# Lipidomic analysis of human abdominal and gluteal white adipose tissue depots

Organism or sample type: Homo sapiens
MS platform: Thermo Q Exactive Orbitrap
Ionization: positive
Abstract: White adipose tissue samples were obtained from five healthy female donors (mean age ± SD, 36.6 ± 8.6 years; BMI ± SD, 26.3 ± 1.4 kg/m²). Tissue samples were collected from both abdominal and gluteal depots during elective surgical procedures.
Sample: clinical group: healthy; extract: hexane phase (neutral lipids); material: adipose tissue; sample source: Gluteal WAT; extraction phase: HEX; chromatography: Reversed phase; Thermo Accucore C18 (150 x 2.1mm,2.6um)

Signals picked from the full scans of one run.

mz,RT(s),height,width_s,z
844.7763,1274,9.3e5,8,-
438.3798,1274,4.9e5,42,-
508.3852,1274,4.3e5,42,-
267.1956,1274,3.6e5,21,-
966.8476,1277,8.4e5,13,-
903.9936,1285,1.4e6,10,-
943.8436,1287,7.8e5,24,-
603.4539,1293,6.9e5,18,-
948.8606,1295,5.5e5,13,-
819.7269,1300,3.7e5,45,-
601.5198,1306,1.1e6,18,-
849.9991,1308,9.1e5,13,-
835.7628,1308,7.4e5,13,-
549.4886,1311,1.4e6,24,1
851.6065,1311,1.1e6,18,-
1006.8816,1311,4.9e5,39,-
851.5869,1314,7.9e5,16,-
933.7879,1319,1.4e6,16,1
579.5355,1319,1.4e6,16,1
872.8088,1319,6.5e5,34,1
368.4252,1319,4.2e5,31,-
684.4905,1319,4.0e5,110,-
940.8313,1321,8.5e5,37,-
978.8489,1321,8.4e5,18,1
899.7315,1321,6.1e5,16,-
526.4322,1321,5.5e5,644,-
752.6390,1321,4.1e5,16,-
837.7337,1321,3.8e5,16,-
825.8398,1324,1.4e6,13,-
817.7657,1324,8.3e5,16,-
825.6706,1324,8.1e5,10,-
596.4381,1324,5.7e5,76,-
577.4481,1324,4.1e5,21,-
780.7437,1327,9.6e5,10,1
535.5094,1327,9.1e5,21,-
898.8218,1327,4.4e5,24,-
408.3691,1327,2.9e5,34,-
584.5253,1327,2.8e5,50,-
959.8052,1329,1.1e6,13,1
796.7400,1329,6.4e5,26,1
617.5510,1329,5.2e5,24,-
561.5249,1329,5.1e5,16,-
840.7541,1329,4.4e5,26,-
818.7265,1329,4.4e5,21,-
340.3580,1329,2.5e5,58,-
291.2535,1329,2.3e5,21,-
509.4938,1332,6.5e5,13,-
589.5198,1332,4.1e5,16,-
968.8634,1335,8.0e5,21,1
791.7511,1335,7.5e5,13,-
938.8507,1335,6.4e5,13,1
378.2490,1335,6.0e5,183,-
517.4301,1335,3.6e5,45,-
311.2220,1335,3.0e5,34,-
536.5126,1335,2.9e5,23,-
309.2275,1335,2.4e5,24,-
452.3954,1335,2.3e5,23,-
380.3376,1335,2.3e5,24,-
273.1676,1335,1.9e5,24,-
283.2635,1335,1.9e5,21,-
874.8221,1337,8.2e5,16,1
537.5243,1337,7.6e5,18,-
447.2790,1337,4.4e5,636,-
664.4586,1337,4.2e5,37,-
362.2258,1337,4.1e5,39,-
834.7614,1337,4.0e5,16,-
966.8483,1337,3.7e5,16,-
423.1998,1337,3.0e5,34,-
430.9149,1337,2.2e5,13,-
453.3262,1337,2.1e5,24,-
354.2849,1337,2.0e5,18,-
885.7279,1340,1.1e6,16,1
251.1856,1340,1.0e6,44,-
563.5038,1340,7.0e5,26,-
938.7427,1340,7.0e5,10,-
929.9392,1340,5.3e5,10,-
766.6565,1340,3.3e5,23,-
611.5448,1340,3.0e5,26,-
399.2513,1340,2.9e5,16,-
281.2482,1340,2.2e5,24,-
820.7776,1342,1.0e6,18,1
795.7262,1342,5.0e5,21,-
1020.7826,1342,4.4e5,10,-
986.9133,1342,4.1e5,10,-
636.5557,1342,3.5e5,34,-
251.0472,1342,3.2e5,34,-
419.2478,1342,3.0e5,29,-
556.4423,1342,3.0e5,42,-
259.1541,1342,2.9e5,29,-
823.7980,1345,6.8e5,34,-
993.7641,1345,6.4e5,13,-
297.2429,1345,3.4e5,34,-
293.2118,1345,2.6e5,26,-
698.2576,1345,2.0e5,18,-
971.8843,1348,7.1e5,13,-
970.8820,1348,6.7e5,16,-
284.3314,1348,3.6e5,31,-
429.3733,1348,3.5e5,29,-
680.4815,1348,3.1e5,31,-
350.3273,1348,2.5e5,18,-
